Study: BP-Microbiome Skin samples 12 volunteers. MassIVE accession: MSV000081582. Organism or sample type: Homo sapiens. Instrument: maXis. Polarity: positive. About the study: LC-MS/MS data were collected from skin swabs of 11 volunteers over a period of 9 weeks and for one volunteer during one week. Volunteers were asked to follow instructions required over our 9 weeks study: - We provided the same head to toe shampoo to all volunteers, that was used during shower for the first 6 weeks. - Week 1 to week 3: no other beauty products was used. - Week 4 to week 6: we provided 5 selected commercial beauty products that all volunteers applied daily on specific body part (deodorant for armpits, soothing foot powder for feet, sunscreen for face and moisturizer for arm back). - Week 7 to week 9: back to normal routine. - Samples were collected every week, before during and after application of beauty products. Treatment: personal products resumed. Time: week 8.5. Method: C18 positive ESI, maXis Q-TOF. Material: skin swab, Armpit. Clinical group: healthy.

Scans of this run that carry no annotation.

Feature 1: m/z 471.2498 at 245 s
<moz>357.1444 309.1483 471.2538 358.1479 228.1028 208.1427 435.2901 267.1128 157.0632 140.0647 203.0433 219.0724 259.1446 401.2462 469.2450 311.1297 173.1333 423.6886 113.0701 257.1834 134.0603 217.0586 293.0026 215.1035 221.0956 431.1729 102.0453 194.1211</moz>
<abundance>100 43 41 31 27 27 27 24 24 24 24 23 23 22 22 21 21 21 20 20 20 20 20 19 19 19 19 19</abundance>

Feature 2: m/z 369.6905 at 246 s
<moz>369.6904 104.1055 184.0742 99.0810 318.6862 100.0868 213.1225 179.0465 155.1085 151.0770 255.1501 362.1890 232.1348 86.0945 161.0899 229.1519 113.0912 278.8513 282.0006 281.1664 173.1306 349.2055 207.1343 162.0299 272.8848 180.0412 355.1711 201.1610</moz>
<abundance>100 55 43 42 24 24 24 23 22 21 21 20 20 19 19 19 18 18 17 17 17 17 16 16 16 16 15 15</abundance>

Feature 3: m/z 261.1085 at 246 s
<moz>261.1060 99.0829 225.1430 244.1631 229.0345 107.0742 219.0430 179.1380 140.9932 191.0478</moz>
<abundance>100 74 64 64 57 55 54 46 46 11</abundance>

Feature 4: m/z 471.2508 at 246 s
<moz>471.2540 236.1074 93.0683 293.2177 100.9558 283.1569 187.0733 140.9696 228.1478 179.0475 299.1942 309.1481 453.1893 143.0270 220.9330 177.1268 359.1121 138.9681 177.1559 257.1961 403.1758 139.0572 308.8720 357.1480 195.0834 233.0626 358.1499 340.1338</moz>
<abundance>100 65 52 52 38 35 35 34 33 31 30 30 30 30 30 29 28 28 28 27 26 25 24 24 23 23 23 23</abundance>

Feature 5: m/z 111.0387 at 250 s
<moz>99.0137 100.0371 102.0333 77.9991 97.0297 88.0218 87.0008 102.9753</moz>
<abundance>100 70 54 51 49 46 40 23</abundance>

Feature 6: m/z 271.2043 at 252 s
<moz>271.2017 254.1952 143.0806 231.0245 211.1507 253.1898 254.2364 215.1706 255.1629 229.1940 175.1138 147.1107 227.1820 97.0669 129.0690 213.1631 149.0582 197.1296 233.1718 133.1182</moz>
<abundance>100 54 48 46 43 43 43 43 42 39 37 35 35 34 34 32 28 22 18 18</abundance>

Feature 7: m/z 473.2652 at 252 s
<moz>359.1646 473.2670 271.0489 463.1465 276.1985 179.0476 189.0307 471.2872 225.0625 439.2310 228.1028 457.2442 238.1278 275.1935 360.1712 471.1902 177.1283 335.1767 164.9191 301.1678 313.1563 231.1394 346.9283 166.0964 150.0988 163.0717 340.1631 447.0945</moz>
<abundance>100 58 35 35 35 34 34 33 31 31 30 30 29 29 29 29 29 29 28 28 28 26 26 24 24 23 23 23</abundance>

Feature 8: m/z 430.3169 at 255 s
<moz>428.2270 173.0850 154.0950 111.0477 308.1910 126.0982 217.1015 151.0745 359.2589 430.3191 399.0747 187.1005 191.1384 217.1346 276.1489 389.1844 319.1689 413.2059 193.1832 209.1534 240.1660 295.1946 224.1269 376.0799 121.0969 243.1235 261.1389 211.0928</moz>
<abundance>100 72 70 65 63 61 61 58 55 55 52 50 50 50 50 49 48 48 47 47 44 44 43 41 40 40 40 39</abundance>

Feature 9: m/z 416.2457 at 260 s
<moz>416.2448 295.2271 277.2153 296.2271 142.9371 99.0797 163.1107 259.2002 160.1200 164.1091 247.0887 261.2193 137.0926 255.2073 295.3006 107.0816 153.1243 376.0646 140.0765 119.0826 283.1436 137.1345 212.1224 136.1237 137.0391 151.1085 121.0597 161.1293</moz>
<abundance>100 50 41 28 25 24 21 20 17 17 16 16 16 15 15 15 14 14 14 14 14 13 13 13 13 13 12 12</abundance>

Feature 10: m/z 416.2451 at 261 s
<moz>416.2447 142.9368 277.2163 295.2263 193.1640 99.0474 179.1514 347.2211 119.0840 149.0947 397.2385 107.0866 255.2646 151.1187 210.1179 217.0792 199.1418 176.1361 123.0827 398.2296 278.2244 127.1116 161.0951 331.2178 356.1784 233.0748 343.1950 99.0830</moz>
<abundance>100 63 58 54 33 27 26 26 26 25 25 25 23 22 22 22 21 20 20 19 19 18 18 18 18 18 18 17</abundance>

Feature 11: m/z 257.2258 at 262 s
<moz>257.2279 175.1481 239.1549 135.1144 233.0658 123.0827 242.2163 91.0522 221.1844 241.1346 133.0793 185.1371 179.0636 158.0314 175.9963 203.1680 149.0485 163.0185</moz>
<abundance>100 61 59 50 46 45 44 43 43 42 38 38 32 24 23 21 19 16</abundance>

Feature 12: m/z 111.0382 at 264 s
<moz>99.0111 97.0340 100.0350 88.0217 102.0333 96.0102 87.0096 96.0686 99.0493 96.0374</moz>
<abundance>100 41 37 30 29 27 11 8 7 5</abundance>

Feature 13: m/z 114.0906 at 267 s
<moz>114.0908 113.0383 113.0214</moz>
<abundance>100 34 25</abundance>

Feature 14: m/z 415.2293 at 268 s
<moz>415.2277 378.1994 413.2572 93.0778 154.9748 177.0897 123.1113 125.0967 227.1159 253.0775 339.0346 279.2264 285.0064 285.1743 295.0921 249.1805 186.1391 381.2210 189.1099 214.9489 221.1132 320.1356 181.0428 233.1869 347.0466 167.0714 350.7488 397.2578</moz>
<abundance>100 58 53 50 48 48 47 47 47 43 43 42 38 38 38 37 36 36 36 36 36 35 28 24 21 19 18 18</abundance>

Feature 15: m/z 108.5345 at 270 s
<moz>98.5140 99.5366 88.4569</moz>
<abundance>100 37 4</abundance>

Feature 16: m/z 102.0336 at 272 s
<moz>97.0273 88.0238</moz>
<abundance>100 99</abundance>

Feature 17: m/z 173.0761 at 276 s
<moz>173.0800 131.0278 105.0738 154.8907 157.0782 171.0963</moz>
<abundance>100 81 54 46 41 5</abundance>

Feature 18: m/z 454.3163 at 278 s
<moz>454.3133 263.1250 452.3519 169.0947 179.1035 225.1073 144.1002 327.2211 203.1056 161.0925 293.1932 452.2715 395.0186 109.0686 224.0943 275.1358 119.0796 395.1925 252.2024 335.2059 99.0810 251.2057 351.2258 413.2656 431.4207 359.2365 133.0655 279.1303</moz>
<abundance>100 32 27 23 19 19 18 18 18 17 17 17 16 16 15 15 15 14 13 13 12 12 12 12 11 11 10 9</abundance>

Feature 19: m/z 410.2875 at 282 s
<moz>410.2877 240.9586 159.0803 393.2190 324.2610 133.1009 93.0683 103.0459 141.1279 267.1486 361.2931 394.0196 303.1792 345.2235 151.0771 208.1686 300.0201 333.1780 377.2685 372.2156 356.4237 389.1847 372.2501 309.1273 249.1838 377.2415 239.1783 351.2184</moz>
<abundance>100 25 25 23 22 21 20 18 17 17 17 16 16 16 15 15 15 14 14 14 12 12 12 11 10 9 9 6</abundance>

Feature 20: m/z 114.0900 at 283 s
<moz>114.0901 94.0471 82.5351</moz>
<abundance>100 19 17</abundance>

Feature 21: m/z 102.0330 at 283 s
<moz>88.0227 89.0262 97.0252 84.9620 97.9995</moz>
<abundance>100 39 38 32 6</abundance>

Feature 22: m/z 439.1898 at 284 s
<moz>439.1926 289.1496 140.0671 303.1584 437.2339 249.0865 163.1479 415.9089 153.0948 313.0860 419.1301 164.9174 229.1128 369.0962 437.0506 263.9415 423.2141 390.8965 437.1960 269.0626 437.2750</moz>
<abundance>100 23 23 21 21 18 17 17 17 17 17 17 17 17 15 14 14 13 13 5 5</abundance>

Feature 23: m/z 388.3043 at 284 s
<moz>388.3028 195.1057 192.1954 363.2114 136.1168 338.0509 326.3011 300.8712 283.1068 237.1441 301.0920 370.1205 245.0742 348.8528 312.2388 125.0401</moz>
<abundance>100 25 24 21 21 20 19 18 17 17 17 17 15 14 12 12</abundance>

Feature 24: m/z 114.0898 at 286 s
<moz>114.0903 94.0374 96.0823 88.9662 74.8793 95.0445</moz>
<abundance>100 13 13 12 11 5</abundance>

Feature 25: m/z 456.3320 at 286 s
<moz>456.3290 253.2193 99.0803 135.1144 144.1056 423.2390 242.1422 417.0817 221.9124 412.9225 157.0584 187.0953 145.0484 220.9687 100.0869 354.2130 185.1344 205.9945 410.2566 93.0684 231.1336 454.3130 382.2159 442.3116 157.1356 167.1076 255.2330 453.2490</moz>
<abundance>100 22 15 13 13 13 12 12 12 12 12 12 12 11 11 11 11 11 11 11 11 11 10 10 10 10 10 10</abundance>

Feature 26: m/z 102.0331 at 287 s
<moz>98.0311 99.9457 88.0258 97.0259</moz>
<abundance>100 96 72 65</abundance>

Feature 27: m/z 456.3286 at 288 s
<moz>456.3329 379.3102 97.0650 181.0189 99.0770 147.0722 144.0979 204.1184 409.1981 253.2103 136.0728 454.7653 384.8866 171.1146 296.2307 247.1295 299.9789 277.2246 370.9243 383.2114 217.1904 319.1763 330.8345 333.1745 147.0529 309.8478 440.2651 441.2710</moz>
<abundance>100 18 18 16 15 15 15 15 14 14 13 13 13 12 12 12 12 11 11 11 11 11 10 10 10 10 10 10</abundance>

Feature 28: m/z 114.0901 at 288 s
<moz>114.0914 91.5461 111.6121 97.0278 82.5369</moz>
<abundance>100 17 13 9 8</abundance>

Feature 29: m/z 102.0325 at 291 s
<moz>100.0332 79.0170 97.0281 88.0278 84.9603</moz>
<abundance>100 61 58 50 40</abundance>

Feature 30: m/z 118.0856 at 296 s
<moz>118.0852 118.3799 118.5314</moz>
<abundance>100 10 3</abundance>

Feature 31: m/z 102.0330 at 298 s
<moz>97.0258 88.0245 100.0311</moz>
<abundance>100 54 46</abundance>

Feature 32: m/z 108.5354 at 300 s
<moz>98.5119 96.0063 77.9973 99.5108</moz>
<abundance>100 28 23 22</abundance>

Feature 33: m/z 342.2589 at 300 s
<moz>342.2606 85.0261 236.0738 207.1000 163.0879 201.2062 229.0466 205.0140 173.0914 82.9420 107.0907 194.9308 165.1600 261.1422 309.2076 271.1209 95.0794 222.2025 114.0913</moz>
<abundance>100 40 22 20 18 17 17 15 14 13 12 11 10 10 10 9 5 3 2</abundance>

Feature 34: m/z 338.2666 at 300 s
<moz>338.2618 249.1840 207.0545 332.8264 256.9733 336.2261 199.1503 166.9407 289.1026 126.0984 99.9557 239.8923 297.2411 299.0845 296.9464</moz>
<abundance>100 27 27 26 26 23 23 22 21 20 19 19 17 17 14</abundance>

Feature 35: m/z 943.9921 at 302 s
<moz>943.9912 324.9060 277.1082 305.1696 219.0139 402.7893 733.8438 850.4192 241.1472 649.1931 502.8583 520.2542 466.9541 479.1341 670.1938 636.2004 545.8594 749.3596 439.2232 712.2109 845.8281 533.3403 733.2784 871.5529 582.8235 566.9038 887.3528 879.7476</moz>
<abundance>100 32 24 23 22 22 22 22 21 21 20 20 19 18 17 17 16 16 16 16 16 15 15 15 14 14 13 12</abundance>

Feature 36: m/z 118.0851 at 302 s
<moz>118.0866 106.5176</moz>
<abundance>100 10</abundance>

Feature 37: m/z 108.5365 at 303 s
<moz>98.5107 98.0134 99.5308 97.5112 96.0084 100.8720 98.2241 98.5988</moz>
<abundance>100 60 59 55 45 28 16 11</abundance>

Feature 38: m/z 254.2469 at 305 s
<moz>254.2485 239.1551 163.1279 170.9797 224.9884 206.0005 229.9626 226.9458 201.1615 210.8422 219.1200 247.1580 113.0577 176.9923</moz>
<abundance>100 50 45 38 36 35 34 33 29 28 26 16 9 9</abundance>

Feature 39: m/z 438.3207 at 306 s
<moz>438.3214 99.0805 163.1100 231.2143 179.1489 399.2105 117.0708 134.1019 85.0263 135.0798 237.0526 377.1570 100.0869 193.0482 144.0927 391.4711 259.2154 292.9655 127.1117 133.0978 235.1343 361.8152 165.1296 175.1141 349.1504 371.1812 145.1140 358.9733</moz>
<abundance>100 10 10 9 9 9 9 9 8 8 8 8 7 7 7 6 6 6 6 6 6 6 6 6 6 6 5 5</abundance>

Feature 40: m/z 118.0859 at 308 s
<moz>118.0853 107.5149</moz>
<abundance>100 19</abundance>

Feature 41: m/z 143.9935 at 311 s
<moz>111.0359 84.9621 88.0218 118.0428 143.9953 100.0332 102.0318 125.9823 125.0980 79.0173 102.9673 104.0088</moz>
<abundance>100 40 35 35 33 32 30 29 26 24 23 5</abundance>

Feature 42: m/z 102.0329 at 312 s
<moz>88.0231 97.0301 84.9566</moz>
<abundance>100 44 21</abundance>

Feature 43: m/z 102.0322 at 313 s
<moz>97.0271 88.0237 79.0208 92.0452</moz>
<abundance>100 78 44 41</abundance>

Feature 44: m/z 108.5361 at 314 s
<moz>98.5100 99.5288 89.9648</moz>
<abundance>100 66 45</abundance>

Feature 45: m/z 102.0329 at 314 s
<moz>88.0223 97.0305 79.0190 100.0272</moz>
<abundance>100 66 54 52</abundance>

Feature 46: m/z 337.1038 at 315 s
<moz>242.1761 288.9571 141.1586 135.0035 251.0861 258.8537</moz>
<abundance>100 93 91 69 67 67</abundance>

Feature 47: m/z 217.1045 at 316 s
<moz>217.1049 194.9864 123.1114 163.0743 80.9463 199.1586 133.9223 201.1160 160.0522 143.8689</moz>
<abundance>100 55 54 51 49 38 34 27 18 5</abundance>

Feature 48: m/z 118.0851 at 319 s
<moz>118.0861 75.9152 106.5156 97.5103 99.2831</moz>
<abundance>100 21 17 16 5</abundance>

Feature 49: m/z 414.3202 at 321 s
<moz>414.3227 168.0314 95.0833 355.2500 116.1090 412.2946 94.0722 144.1026 85.0298 277.2206 330.8887 385.1909 144.9511 245.0556 380.6782 107.9668 135.0751 145.0516 284.1582 99.0968 396.3395 294.1745 373.2251 125.0290 217.1934 294.8705 283.1738 391.6870</moz>
<abundance>100 38 34 34 32 30 30 30 29 29 29 29 28 28 28 26 26 26 25 23 23 22 22 21 21 21 20 17</abundance>

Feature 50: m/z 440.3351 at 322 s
<moz>440.3329 97.1042 109.0997 133.0816 421.3349 377.2415 381.2523 376.8169 224.0913 242.9377 317.1408 373.1942 240.0737 289.2240 438.3082 298.9158 417.0773 236.1686 359.2403 385.2415 133.1022 279.2433 240.1384 337.7549 150.0282</moz>
<abundance>100 46 45 44 41 39 39 39 33 32 31 30 30 27 27 26 26 26 24 24 20 20 18 8 4</abundance>

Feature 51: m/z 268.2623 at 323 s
<moz>268.2601 250.2466 266.7167 238.2522 250.9726 206.9628 241.0697 232.0562 121.1079 140.0648 251.1553 138.9447</moz>
<abundance>100 40 38 37 33 32 31 28 25 24 24 17</abundance>
